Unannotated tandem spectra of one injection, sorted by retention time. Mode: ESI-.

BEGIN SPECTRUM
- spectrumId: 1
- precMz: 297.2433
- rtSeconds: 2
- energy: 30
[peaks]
69.9720|6
297.2430|100
END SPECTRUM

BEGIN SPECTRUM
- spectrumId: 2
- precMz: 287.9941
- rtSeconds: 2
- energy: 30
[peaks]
59.0137|100
69.4826|9
157.9507|10
END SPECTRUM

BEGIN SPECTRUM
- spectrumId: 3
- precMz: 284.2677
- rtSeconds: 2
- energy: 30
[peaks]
152.9714|9
225.2068|10
284.2672|100
END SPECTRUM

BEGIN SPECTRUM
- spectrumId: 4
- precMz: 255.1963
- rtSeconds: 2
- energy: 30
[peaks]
173.0459|12
255.1971|100
END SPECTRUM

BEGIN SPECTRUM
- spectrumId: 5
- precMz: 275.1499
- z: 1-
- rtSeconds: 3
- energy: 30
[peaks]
59.0139|95
78.0692|34
86.0596|38
87.0089|40
113.0606|38
248.0689|41
275.1525|100
END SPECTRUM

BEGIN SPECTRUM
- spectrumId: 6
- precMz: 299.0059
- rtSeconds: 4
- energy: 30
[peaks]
59.0138|27
180.0956|12
212.1074|11
217.0025|100
END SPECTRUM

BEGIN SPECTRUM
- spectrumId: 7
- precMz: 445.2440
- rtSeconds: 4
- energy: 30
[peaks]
50.8416|48
54.6242|49
59.0138|100
239.9155|47
445.2494|62
END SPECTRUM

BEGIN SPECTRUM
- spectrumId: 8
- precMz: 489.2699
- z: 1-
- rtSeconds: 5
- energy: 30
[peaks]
59.0137|100
61.9885|98
87.0087|75
143.0723|65
END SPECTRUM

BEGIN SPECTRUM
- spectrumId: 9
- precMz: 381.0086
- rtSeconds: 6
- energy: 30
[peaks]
59.0140|15
61.6303|14
61.9882|17
63.7602|15
73.3655|18
84.6887|16
101.7322|14
140.8007|13
160.4517|16
217.0022|100
END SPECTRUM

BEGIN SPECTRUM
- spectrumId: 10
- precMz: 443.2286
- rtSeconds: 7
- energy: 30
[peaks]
59.0137|100
95.0369|33
157.9517|42
161.9330|46
316.0738|41
END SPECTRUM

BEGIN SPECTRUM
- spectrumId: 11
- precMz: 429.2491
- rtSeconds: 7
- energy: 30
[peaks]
59.0139|100
66.6058|44
67.9518|36
END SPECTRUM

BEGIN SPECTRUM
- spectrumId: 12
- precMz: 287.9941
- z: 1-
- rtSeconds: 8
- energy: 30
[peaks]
59.0138|100
203.9725|14
222.0155|11
END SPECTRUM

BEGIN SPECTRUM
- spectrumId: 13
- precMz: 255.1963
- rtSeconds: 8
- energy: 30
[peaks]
87.0085|11
255.1969|100
END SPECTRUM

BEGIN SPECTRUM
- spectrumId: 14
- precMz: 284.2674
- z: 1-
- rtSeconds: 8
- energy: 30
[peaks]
85.4826|8
154.6364|9
252.7188|10
274.7647|9
284.2678|100
END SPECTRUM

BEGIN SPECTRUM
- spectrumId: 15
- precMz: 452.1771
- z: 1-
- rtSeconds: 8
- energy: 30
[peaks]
61.9880|100
65.7698|17
80.7094|17
END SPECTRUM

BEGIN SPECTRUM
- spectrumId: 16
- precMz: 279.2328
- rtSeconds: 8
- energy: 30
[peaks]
126.3820|9
279.2329|100
END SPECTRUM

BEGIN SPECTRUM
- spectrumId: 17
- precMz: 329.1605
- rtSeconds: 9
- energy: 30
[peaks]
59.0139|100
143.0722|33
196.0943|28
329.1627|77
END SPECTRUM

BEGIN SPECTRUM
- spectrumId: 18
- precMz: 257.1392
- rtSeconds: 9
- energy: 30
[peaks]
57.0348|54
59.0138|40
87.0086|65
97.0658|38
153.0926|44
257.1412|100
END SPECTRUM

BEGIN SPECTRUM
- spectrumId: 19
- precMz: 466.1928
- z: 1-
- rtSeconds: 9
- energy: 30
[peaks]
50.7585|23
61.9883|100
63.7095|27
238.8332|27
END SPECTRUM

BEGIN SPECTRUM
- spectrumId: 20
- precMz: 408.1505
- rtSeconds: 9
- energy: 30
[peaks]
61.9882|100
164.1997|17
209.2062|21
220.1108|18
END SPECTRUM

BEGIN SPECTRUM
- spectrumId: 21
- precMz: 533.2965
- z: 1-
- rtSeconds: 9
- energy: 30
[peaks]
59.0140|89
61.9883|100
224.1800|55
261.2191|56
END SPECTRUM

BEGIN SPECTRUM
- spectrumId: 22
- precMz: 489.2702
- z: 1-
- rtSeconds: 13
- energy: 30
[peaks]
59.0139|100
61.9883|72
70.9850|69
87.0089|64
97.0655|70
108.0153|59
END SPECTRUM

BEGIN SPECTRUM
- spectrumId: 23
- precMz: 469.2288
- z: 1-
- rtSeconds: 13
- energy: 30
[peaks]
61.9882|100
138.9356|21
159.9370|20
197.8044|22
388.3032|21
END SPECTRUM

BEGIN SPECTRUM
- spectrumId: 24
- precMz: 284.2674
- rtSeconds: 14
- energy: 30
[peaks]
59.0140|10
87.0092|14
127.8349|11
259.9977|9
284.2681|100
END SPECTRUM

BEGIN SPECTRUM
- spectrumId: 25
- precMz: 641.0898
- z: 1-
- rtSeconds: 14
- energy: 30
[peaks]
94.9969|100
173.0255|74
277.1194|66
444.4527|68
END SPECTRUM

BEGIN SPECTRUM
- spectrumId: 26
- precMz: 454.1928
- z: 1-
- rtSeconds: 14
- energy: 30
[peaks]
60.2928|18
61.9882|100
74.3824|19
90.4103|21
END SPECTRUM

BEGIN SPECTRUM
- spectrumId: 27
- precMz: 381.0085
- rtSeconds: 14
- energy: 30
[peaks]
50.5003|16
51.5782|18
61.9885|27
217.0026|100
286.4421|14
END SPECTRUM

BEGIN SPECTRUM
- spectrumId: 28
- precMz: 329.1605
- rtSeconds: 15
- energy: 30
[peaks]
59.0140|100
87.0090|59
143.0716|47
148.0297|29
273.9566|29
329.1626|75
END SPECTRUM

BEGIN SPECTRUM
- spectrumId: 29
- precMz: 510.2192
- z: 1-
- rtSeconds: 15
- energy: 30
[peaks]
57.8909|25
61.9884|100
342.9564|24
468.8076|22
END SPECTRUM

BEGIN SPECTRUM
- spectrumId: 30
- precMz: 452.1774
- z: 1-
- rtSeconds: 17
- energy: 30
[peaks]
61.9884|100
66.9424|25
127.1181|28
413.4242|26
END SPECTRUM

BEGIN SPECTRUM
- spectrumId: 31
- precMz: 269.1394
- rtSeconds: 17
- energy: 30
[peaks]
53.9719|100
END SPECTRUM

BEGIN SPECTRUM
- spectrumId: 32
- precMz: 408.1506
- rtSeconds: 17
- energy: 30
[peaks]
61.9885|100
84.8375|25
93.7052|24
111.0057|24
134.2528|26
215.4812|26
246.2213|23
END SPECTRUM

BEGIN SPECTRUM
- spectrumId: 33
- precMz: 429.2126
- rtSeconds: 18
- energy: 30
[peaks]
59.0139|100
134.1670|36
135.0885|39
357.2533|35
362.2268|35
END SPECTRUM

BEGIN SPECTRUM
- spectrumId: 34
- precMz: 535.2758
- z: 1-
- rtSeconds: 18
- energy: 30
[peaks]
61.9883|85
86.3327|63
88.8206|67
99.0453|100
99.3503|70
476.4910|84
END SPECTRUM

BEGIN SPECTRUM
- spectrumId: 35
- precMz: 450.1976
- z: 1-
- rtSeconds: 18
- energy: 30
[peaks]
54.6029|21
61.9883|100
63.8204|23
66.3472|27
79.5472|22
94.9850|22
157.1026|24
158.5170|24
END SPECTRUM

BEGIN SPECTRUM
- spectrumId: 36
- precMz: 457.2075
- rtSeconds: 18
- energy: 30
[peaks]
53.9661|88
59.0139|100
61.9884|90
165.1433|97
243.2010|91
254.0216|86
272.9633|83
285.2609|99
END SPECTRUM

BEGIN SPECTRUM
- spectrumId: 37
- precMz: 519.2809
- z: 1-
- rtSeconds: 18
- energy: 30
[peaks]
61.9882|100
65.3391|57
80.6216|62
86.3796|67
92.7254|61
187.5620|70
248.3938|63
300.6245|57
325.6866|60
405.8670|62
END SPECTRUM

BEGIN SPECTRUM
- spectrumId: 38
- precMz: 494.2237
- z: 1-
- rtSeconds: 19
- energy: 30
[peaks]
61.9883|100
190.9207|16
219.8678|17
452.3187|16
END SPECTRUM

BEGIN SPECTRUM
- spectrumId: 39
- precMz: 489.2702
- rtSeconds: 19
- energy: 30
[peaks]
59.0138|100
61.9883|77
80.8813|83
87.0088|94
END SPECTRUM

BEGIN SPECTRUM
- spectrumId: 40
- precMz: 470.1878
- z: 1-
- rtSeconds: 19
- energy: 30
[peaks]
53.7958|28
61.9886|100
66.2762|30
68.8234|29
75.3755|32
76.9202|27
250.6385|27
263.3582|32
277.3409|27
334.5731|28
END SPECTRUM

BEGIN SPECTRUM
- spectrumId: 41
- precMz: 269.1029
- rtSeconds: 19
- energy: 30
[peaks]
83.0738|100
END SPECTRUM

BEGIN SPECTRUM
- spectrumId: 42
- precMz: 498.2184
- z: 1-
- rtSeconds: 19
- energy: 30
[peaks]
61.9885|100
102.1251|30
134.9207|28
211.1347|25
328.3570|30
339.3355|29
END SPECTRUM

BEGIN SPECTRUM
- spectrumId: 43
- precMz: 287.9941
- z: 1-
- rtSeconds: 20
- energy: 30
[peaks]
52.7732|9
56.7837|8
57.0347|8
59.0138|100
72.6274|10
205.5047|9
END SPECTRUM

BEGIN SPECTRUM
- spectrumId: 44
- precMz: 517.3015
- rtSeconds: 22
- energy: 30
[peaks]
59.0138|100
61.5067|52
84.2245|52
114.6417|52
172.1375|50
END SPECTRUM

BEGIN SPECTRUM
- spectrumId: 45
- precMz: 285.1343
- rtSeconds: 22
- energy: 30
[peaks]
87.0092|100
END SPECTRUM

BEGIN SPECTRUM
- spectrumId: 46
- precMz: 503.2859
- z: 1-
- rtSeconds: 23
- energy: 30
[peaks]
59.0136|100
87.0098|69
173.0459|77
367.3384|67
415.2363|61
473.8317|62
END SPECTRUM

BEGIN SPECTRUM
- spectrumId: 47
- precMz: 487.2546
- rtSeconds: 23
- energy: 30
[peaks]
59.0138|100
61.9882|62
98.0182|46
269.1923|61
END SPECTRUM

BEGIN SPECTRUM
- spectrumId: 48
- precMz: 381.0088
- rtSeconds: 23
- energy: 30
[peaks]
51.2135|15
61.9883|37
69.3722|18
82.9241|21
135.6136|18
194.3950|21
217.0037|100
END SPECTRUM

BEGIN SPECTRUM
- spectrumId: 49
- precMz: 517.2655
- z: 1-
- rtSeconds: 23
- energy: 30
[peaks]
59.0138|100
64.8629|58
113.0599|63
127.6986|49
133.3777|50
198.4475|53
244.7041|69
END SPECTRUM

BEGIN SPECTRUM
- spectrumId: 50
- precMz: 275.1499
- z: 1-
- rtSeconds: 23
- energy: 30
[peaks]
57.0345|19
59.0138|96
73.0294|18
87.0086|31
99.0450|33
113.0606|15
143.0712|44
192.9574|12
215.0900|14
275.1480|100
END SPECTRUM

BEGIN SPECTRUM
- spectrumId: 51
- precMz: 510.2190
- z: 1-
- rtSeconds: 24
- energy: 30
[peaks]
61.9883|100
62.8635|23
169.0986|19
314.6446|21
316.7259|20
338.5081|25
END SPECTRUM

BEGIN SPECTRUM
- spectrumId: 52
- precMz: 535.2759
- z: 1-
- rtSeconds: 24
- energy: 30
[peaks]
59.0138|100
61.9883|90
97.0662|71
188.8387|70
252.2417|64
291.8300|65
388.6838|68
END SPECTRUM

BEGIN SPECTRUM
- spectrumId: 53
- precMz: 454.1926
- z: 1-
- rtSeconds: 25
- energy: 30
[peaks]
61.9883|100
66.6959|21
134.6929|22
185.3183|23
304.8945|20
333.4803|22
END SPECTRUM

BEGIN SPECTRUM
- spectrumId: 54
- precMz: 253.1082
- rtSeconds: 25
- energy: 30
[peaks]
96.3515|32
103.3887|30
127.0770|33
191.5167|31
209.1555|100
END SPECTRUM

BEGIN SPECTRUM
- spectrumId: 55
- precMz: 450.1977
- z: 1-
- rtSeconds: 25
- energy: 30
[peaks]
61.9884|100
85.9479|24
123.0283|26
304.2161|25
END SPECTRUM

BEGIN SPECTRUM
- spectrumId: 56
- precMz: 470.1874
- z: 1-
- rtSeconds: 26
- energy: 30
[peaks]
61.9885|100
66.2004|26
107.5597|27
173.5139|28
175.5435|26
183.0462|25
191.5938|25
261.4282|30
END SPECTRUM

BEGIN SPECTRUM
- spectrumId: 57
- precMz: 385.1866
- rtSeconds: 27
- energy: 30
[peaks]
52.2815|98
56.1095|100
88.2111|97
99.8848|96
101.9599|88
110.3084|88
385.1899|96
END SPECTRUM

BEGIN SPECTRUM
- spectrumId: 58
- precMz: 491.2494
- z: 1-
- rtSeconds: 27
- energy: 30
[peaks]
53.2501|47
54.3206|36
59.0138|91
61.9883|100
79.0750|38
105.7637|41
END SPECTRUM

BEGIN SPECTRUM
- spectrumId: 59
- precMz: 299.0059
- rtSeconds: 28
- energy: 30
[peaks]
59.0138|23
87.0087|20
99.1323|11
217.0027|100
END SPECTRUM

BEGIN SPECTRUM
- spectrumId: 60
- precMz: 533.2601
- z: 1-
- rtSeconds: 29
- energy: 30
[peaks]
148.9983|85
150.9277|90
192.0732|100
251.7918|89
388.8372|100
END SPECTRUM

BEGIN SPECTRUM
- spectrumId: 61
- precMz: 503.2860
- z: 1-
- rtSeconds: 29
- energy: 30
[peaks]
59.0137|100
61.9887|99
100.9042|65
104.9568|80
192.1552|65
408.8778|79
END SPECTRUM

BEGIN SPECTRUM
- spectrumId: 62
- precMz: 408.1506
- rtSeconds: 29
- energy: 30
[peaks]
61.9884|100
221.7810|31
269.9367|26
348.1065|27
END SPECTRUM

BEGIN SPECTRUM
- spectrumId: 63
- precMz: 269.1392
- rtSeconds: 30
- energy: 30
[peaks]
121.1361|100
END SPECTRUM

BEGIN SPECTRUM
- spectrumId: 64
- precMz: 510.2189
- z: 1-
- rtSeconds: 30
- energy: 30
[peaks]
61.9884|100
72.5361|28
135.2901|22
151.4631|23
239.7787|22
506.5117|27
END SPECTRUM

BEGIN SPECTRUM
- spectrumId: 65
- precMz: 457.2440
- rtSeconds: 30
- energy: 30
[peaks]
59.0137|100
61.9885|54
67.9235|33
74.0164|34
194.8366|42
217.0015|63
421.5122|35
END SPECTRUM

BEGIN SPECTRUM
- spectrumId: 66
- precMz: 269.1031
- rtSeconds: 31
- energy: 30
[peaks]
117.9310|100
END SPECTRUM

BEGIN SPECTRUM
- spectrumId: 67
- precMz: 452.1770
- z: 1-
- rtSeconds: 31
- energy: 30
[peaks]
61.1131|22
61.9884|100
65.9039|19
142.4644|19
212.8227|20
303.4393|20
END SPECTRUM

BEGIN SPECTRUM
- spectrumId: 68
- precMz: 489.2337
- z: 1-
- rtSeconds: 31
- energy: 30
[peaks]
56.2615|80
57.4648|81
58.6284|68
59.0138|99
87.0090|100
133.1819|69
150.4985|71
151.4556|82
END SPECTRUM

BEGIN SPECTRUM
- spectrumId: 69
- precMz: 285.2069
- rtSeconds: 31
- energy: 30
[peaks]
59.0139|87
73.0306|34
87.0084|44
121.0301|52
187.9958|36
283.7038|36
285.2092|100
END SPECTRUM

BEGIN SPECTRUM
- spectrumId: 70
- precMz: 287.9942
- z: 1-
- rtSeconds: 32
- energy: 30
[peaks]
59.0138|100
203.9754|10
238.4863|10
END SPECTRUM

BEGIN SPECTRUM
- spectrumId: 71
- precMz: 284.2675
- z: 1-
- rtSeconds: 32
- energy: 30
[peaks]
59.0140|9
72.9517|9
102.0703|9
202.0259|11
284.2670|100
END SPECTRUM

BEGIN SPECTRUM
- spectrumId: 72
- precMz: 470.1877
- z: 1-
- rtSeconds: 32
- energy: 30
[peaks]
61.9881|100
72.4814|21
80.0409|18
82.2445|22
212.7717|19
END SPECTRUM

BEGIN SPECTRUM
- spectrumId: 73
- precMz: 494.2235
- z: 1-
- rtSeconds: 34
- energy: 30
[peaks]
61.9883|100
95.8183|26
103.4357|22
107.4280|25
117.9395|25
203.0501|20
END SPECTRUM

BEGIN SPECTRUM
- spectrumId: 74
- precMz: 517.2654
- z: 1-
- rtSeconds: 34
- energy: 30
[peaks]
59.0046|67
59.0138|100
61.9883|79
99.0451|72
153.8060|57
395.3372|72
END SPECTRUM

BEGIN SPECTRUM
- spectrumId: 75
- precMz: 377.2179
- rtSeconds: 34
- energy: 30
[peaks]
51.4239|54
59.0139|100
107.7244|48
111.3692|55
180.5074|52
200.2488|56
201.1447|56
END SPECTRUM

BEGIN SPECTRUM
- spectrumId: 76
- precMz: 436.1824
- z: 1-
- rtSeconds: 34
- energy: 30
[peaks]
57.3124|16
61.9883|100
94.3190|16
174.0130|17
261.4571|18
360.0694|17
END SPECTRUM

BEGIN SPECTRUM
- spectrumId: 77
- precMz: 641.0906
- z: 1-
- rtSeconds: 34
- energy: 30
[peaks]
94.9971|100
457.6890|71
END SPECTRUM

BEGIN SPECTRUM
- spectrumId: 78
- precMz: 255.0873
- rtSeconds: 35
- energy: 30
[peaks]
173.0464|100
END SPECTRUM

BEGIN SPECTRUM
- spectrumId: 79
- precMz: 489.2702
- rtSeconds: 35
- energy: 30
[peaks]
58.0817|47
59.0139|100
114.0865|44
386.3432|45
END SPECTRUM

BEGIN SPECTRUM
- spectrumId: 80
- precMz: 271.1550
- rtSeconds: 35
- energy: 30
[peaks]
57.0346|77
58.9655|71
59.0139|100
113.0605|92
183.1026|81
271.1541|95
END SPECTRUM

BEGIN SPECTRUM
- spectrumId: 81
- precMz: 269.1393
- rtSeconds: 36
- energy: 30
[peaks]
269.1406|17
269.1768|26
269.2176|100
269.2492|96
END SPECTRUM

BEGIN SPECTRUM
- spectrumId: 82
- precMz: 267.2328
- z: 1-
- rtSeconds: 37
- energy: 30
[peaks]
267.1548|5
267.1959|5
267.2327|100
267.2662|7
END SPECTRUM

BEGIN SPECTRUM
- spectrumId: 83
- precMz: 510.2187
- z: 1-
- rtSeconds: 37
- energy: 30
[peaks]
61.9883|100
71.1458|38
230.3310|37
352.6479|36
421.3539|44
END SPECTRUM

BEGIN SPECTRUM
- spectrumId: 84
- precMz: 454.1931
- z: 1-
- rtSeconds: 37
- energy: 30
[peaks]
57.0590|32
61.9885|100
306.8705|36
333.0944|45
END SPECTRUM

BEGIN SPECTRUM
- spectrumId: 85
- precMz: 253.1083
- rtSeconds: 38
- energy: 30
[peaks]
73.0319|14
136.1627|17
140.9458|16
167.8328|15
183.1267|16
197.0389|17
209.1553|100
209.2468|15
218.0010|15
END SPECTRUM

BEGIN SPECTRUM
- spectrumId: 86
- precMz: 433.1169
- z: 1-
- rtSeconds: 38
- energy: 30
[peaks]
59.0139|100
131.0834|29
251.8161|30
284.9760|94
END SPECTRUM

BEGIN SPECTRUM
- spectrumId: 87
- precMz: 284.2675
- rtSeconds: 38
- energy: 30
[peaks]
59.0139|21
65.7206|9
98.9391|9
284.2680|100
END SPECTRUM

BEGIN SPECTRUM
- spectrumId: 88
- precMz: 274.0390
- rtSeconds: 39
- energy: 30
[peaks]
90.4643|6
255.4493|6
274.0392|100
END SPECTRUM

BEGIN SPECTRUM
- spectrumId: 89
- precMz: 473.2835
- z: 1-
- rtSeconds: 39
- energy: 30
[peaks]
59.0138|100
473.2831|78
END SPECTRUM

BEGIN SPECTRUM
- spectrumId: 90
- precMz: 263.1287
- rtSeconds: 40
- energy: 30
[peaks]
59.0140|100
87.0449|62
124.0524|39
146.9648|45
193.1242|89
251.9390|36
263.1321|56
END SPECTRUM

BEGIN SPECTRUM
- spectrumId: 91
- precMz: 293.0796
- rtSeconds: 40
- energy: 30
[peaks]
66.9061|60
119.9474|100
259.8508|52
END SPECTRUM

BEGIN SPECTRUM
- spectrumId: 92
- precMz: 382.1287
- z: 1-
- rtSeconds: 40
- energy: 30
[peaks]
61.9882|100
64.8978|6
167.8768|6
347.9519|6
END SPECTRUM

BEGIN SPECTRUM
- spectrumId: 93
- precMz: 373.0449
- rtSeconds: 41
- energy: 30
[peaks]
59.0139|29
118.9068|5
173.8696|6
225.0074|28
357.0136|100
373.0485|7
END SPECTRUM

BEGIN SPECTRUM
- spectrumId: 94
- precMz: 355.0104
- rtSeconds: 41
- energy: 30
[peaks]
59.0139|58
61.9885|20
171.8334|21
205.0068|21
212.9167|19
225.0095|22
277.1234|100
299.0273|70
301.0204|20
344.8481|20
END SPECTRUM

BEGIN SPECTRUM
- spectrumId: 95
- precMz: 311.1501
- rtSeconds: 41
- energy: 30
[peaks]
59.0137|94
61.9883|55
293.0716|100
295.1983|50
END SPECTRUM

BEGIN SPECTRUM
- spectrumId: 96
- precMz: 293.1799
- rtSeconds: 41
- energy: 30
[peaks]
59.0139|22
60.9345|21
69.9877|20
119.9467|30
293.1790|100
END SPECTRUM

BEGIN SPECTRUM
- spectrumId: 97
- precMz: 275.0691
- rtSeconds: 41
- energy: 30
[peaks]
59.0138|100
114.0203|26
236.8625|22
END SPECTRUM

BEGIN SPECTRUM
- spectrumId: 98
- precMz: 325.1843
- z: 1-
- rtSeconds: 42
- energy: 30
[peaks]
59.0138|87
61.9884|100
64.9941|43
70.0921|48
134.0472|58
185.9346|43
243.9001|38
253.7790|41
281.1743|45
END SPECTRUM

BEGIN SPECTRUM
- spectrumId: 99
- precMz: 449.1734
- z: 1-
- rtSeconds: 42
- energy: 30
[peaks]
59.0138|66
61.9883|100
192.2454|40
193.7834|33
426.8085|35
END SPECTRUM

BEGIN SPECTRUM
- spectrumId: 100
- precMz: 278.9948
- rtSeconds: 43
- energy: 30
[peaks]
59.0139|100
115.0401|91
116.0507|62
END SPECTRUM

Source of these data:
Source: Caenorhabditis elegans
Instrument: Thermo Orbitrap ID-X Tribrid
Preparation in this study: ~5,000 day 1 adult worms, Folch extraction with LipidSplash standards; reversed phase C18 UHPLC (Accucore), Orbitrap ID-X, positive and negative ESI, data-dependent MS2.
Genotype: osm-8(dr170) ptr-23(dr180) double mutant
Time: day 1 adult
Material: whole worms (day 1 adults)
Medium: NGM plates with OP50, 51 mM NaCl
Method: negative mode lipidomics, C18
Project: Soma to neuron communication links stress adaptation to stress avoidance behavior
